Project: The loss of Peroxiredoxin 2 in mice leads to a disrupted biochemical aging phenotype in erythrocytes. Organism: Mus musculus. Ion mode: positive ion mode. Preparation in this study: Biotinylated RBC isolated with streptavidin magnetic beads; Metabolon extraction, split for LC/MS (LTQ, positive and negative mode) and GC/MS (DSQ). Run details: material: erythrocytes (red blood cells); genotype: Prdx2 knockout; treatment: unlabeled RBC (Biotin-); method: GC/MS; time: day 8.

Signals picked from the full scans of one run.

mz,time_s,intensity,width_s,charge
56.1,212,1.5e7,1,-
71.1,212,6.1e6,1,-
113.1,212,4.6e6,1,-
70.1,212,2.3e6,1,-
55.1,212,7.4e5,2,-
112.1,212,6.9e5,1,-
68.1,212,4.0e5,1,-
54.1,212,6.4e5,1,-
163.1,213,2.0e6,1,1
171.1,213,5.5e6,1,1
170.0,213,8.8e5,1,-
64.2,214,4.3e5,2,-
78.0,214,3.9e5,1,-
143.1,214,5.4e6,1,-
141.2,214,6.2e5,1,-
115.1,214,4.4e5,1,-
73.0,214,8.3e7,1,1
144.1,214,6.6e7,1,1
158.1,214,2.0e7,1,1
59.1,214,1.0e7,1,1
70.1,214,5.1e6,1,-
102.1,214,4.7e6,1,1
100.1,214,4.2e6,1,-
142.5,214,2.5e6,2,-
58.1,214,2.3e6,1,-
157.2,214,2.3e6,1,-
142.1,214,2.1e6,2,-
86.1,214,2.1e6,1,-
56.1,214,2.0e6,1,-
57.1,214,1.9e6,1,-
98.1,214,1.9e6,1,-
114.1,214,1.7e6,1,-
71.1,214,1.4e6,1,-
55.1,214,1.4e6,1,-
156.2,214,1.2e6,1,-
84.1,214,1.2e6,1,-
101.2,214,8.3e5,1,-
128.1,214,7.5e5,1,-
116.1,214,7.1e5,1,1
64.7,214,6.6e5,1,-
173.2,214,6.2e5,2,-
69.0,214,5.4e5,2,-
130.1,214,4.6e5,2,-
54.1,214,4.5e5,1,-
99.1,214,4.4e5,1,-
140.2,214,3.8e5,1,-
85.1,214,3.5e5,1,-
87.1,214,3.4e5,1,-
68.1,214,3.4e5,1,-
75.0,219,8.3e5,4,-
86.1,220,3.4e5,2,-
72.0,220,5.6e6,1,-
87.1,220,3.9e6,1,1
58.1,220,2.9e6,1,-
74.1,220,7.3e5,2,-
55.1,220,4.4e5,1,-
73.0,221,5.8e6,2,-
130.1,221,4.1e6,1,1
158.2,221,8.8e5,1,1
59.1,221,5.4e5,2,-
116.1,221,4.5e5,1,-
129.2,221,4.3e5,1,-
281.1,223,1.9e6,1,1
207.1,223,7.8e5,3,-
221.1,224,1.9e6,1,1
115.1,233,3.2e6,1,1
57.2,233,1.8e6,1,-
100.1,233,9.7e5,1,1
71.1,233,3.8e5,2,-
58.1,233,1.6e7,1,1
72.1,233,3.8e6,1,-
86.1,233,3.8e6,1,1
56.1,233,1.7e6,2,-
69.0,233,1.6e6,1,-
126.0,233,1.4e6,1,1
183.2,233,1.4e6,1,1
85.2,233,7.3e5,1,-
198.2,233,6.0e5,1,-
169.0,233,5.7e5,1,-
70.1,233,5.3e5,1,-
78.0,233,5.2e5,1,1
281.1,235,4.3e5,1,-
105.1,235,3.5e5,1,-
157.2,238,5.1e5,1,1
129.1,238,5.0e5,1,1
75.0,238,9.2e5,2,-
72.1,242,2.8e6,1,-
126.1,242,9.9e5,1,1
86.1,242,9.8e5,1,-
58.1,242,8.0e5,1,-
56.1,242,6.5e5,1,-
71.2,242,5.0e5,1,-
146.3,245,1.1e6,2,-
262.1,245,4.3e6,1,1
174.1,245,4.2e6,1,1
151.1,245,3.7e6,1,1
100.0,245,2.4e6,1,1
266.1,245,1.9e6,1,1
221.1,245,1.1e6,1,1
117.0,245,6.8e5,1,1
150.1,245,5.9e5,1,-
224.1,245,5.1e5,1,1
135.1,245,4.5e5,1,-
71.1,245,4.4e5,2,-
132.1,245,4.3e5,1,-
167.7,245,4.3e5,2,-
173.1,245,4.0e5,1,-
178.1,245,3.3e5,1,1
73.0,246,2.9e7,1,1
147.1,246,2.1e7,1,1
77.0,246,3.5e6,1,1
131.1,246,1.8e6,1,-
145.7,246,8.3e5,1,-
59.1,246,8.1e5,1,-
133.0,246,8.0e5,1,-
158.1,246,7.9e5,1,1
145.1,246,7.8e5,2,-
168.2,246,7.0e5,1,-
115.0,246,4.9e5,1,-
76.0,246,3.7e5,2,-
99.4,246,3.4e5,2,-
58.1,246,3.4e5,1,-
207.1,250,1.6e6,1,1
318.0,252,4.0e5,1,1
86.2,254,1.0e6,1,1
207.1,259,1.4e6,1,-
208.1,259,3.8e5,1,-
173.5,261,3.7e5,1,-
174.2,261,1.5e6,1,1
130.1,261,1.3e6,1,-
72.1,261,1.0e6,1,-
100.1,261,3.6e5,1,-
115.3,262,8.7e5,1,-
145.0,262,4.8e5,1,-
66.9,262,4.7e5,2,-
73.0,262,4.2e7,1,1
147.1,262,3.2e7,1,1
117.1,262,2.4e7,1,1
191.2,262,6.6e6,1,1
190.1,262,4.5e6,1,-
66.1,262,4.4e6,1,1
71.9,262,2.4e6,1,-
59.1,262,2.1e6,1,-
133.1,262,1.9e6,1,1
116.0,262,1.9e6,1,-
88.1,262,1.6e6,1,1
131.1,262,1.5e6,1,-
219.1,262,1.4e6,1,1
58.1,262,1.1e6,1,-
55.1,262,9.7e5,1,-
114.9,262,8.4e5,1,-
71.1,262,6.8e5,1,-
101.0,262,6.7e5,1,-
52.1,262,6.3e5,1,-
189.1,262,6.0e5,1,-
61.1,262,5.8e5,1,-
87.1,262,5.4e5,1,-
102.0,262,4.1e5,1,-
57.1,262,4.0e5,1,-
103.0,262,3.5e5,1,1
70.2,262,3.4e5,1,-
221.1,266,2.0e6,1,1
192.1,268,3.0e6,1,1
272.1,268,1.1e6,1,1
188.2,268,8.6e5,1,-
100.1,268,8.1e5,1,-
242.2,268,6.1e5,1,1
73.0,269,2.0e7,1,1
147.1,269,4.5e6,1,1
103.1,269,4.1e6,1,1
77.0,269,2.3e6,1,1
72.0,269,2.0e6,1,-
56.1,269,5.8e5,1,-
59.1,269,5.3e5,1,-
102.1,269,5.2e5,1,-
146.1,269,4.3e5,1,-
76.1,269,4.2e5,1,-
191.0,269,3.8e5,1,-
131.1,269,3.7e5,1,1
58.1,269,3.7e5,1,-
71.0,269,3.6e5,1,-
69.0,269,3.5e5,1,-
225.1,269,5.7e5,2,1
147.1,277,3.7e6,1,1
217.2,277,5.3e5,1,-
72.1,277,3.6e5,2,-
146.0,277,3.4e5,1,-
66.0,277,3.6e5,1,-
98.1,281,7.3e5,1,-
188.2,282,5.5e5,1,1
143.1,282,2.6e6,1,1
75.0,282,1.2e6,1,-
72.1,282,5.7e5,1,-
70.1,282,5.1e5,1,-
59.1,282,3.9e5,1,-
56.1,282,3.6e5,1,-
86.1,284,6.3e7,1,1
73.0,284,2.5e7,1,1
198.1,284,7.4e6,1,1
77.0,284,6.5e6,1,1
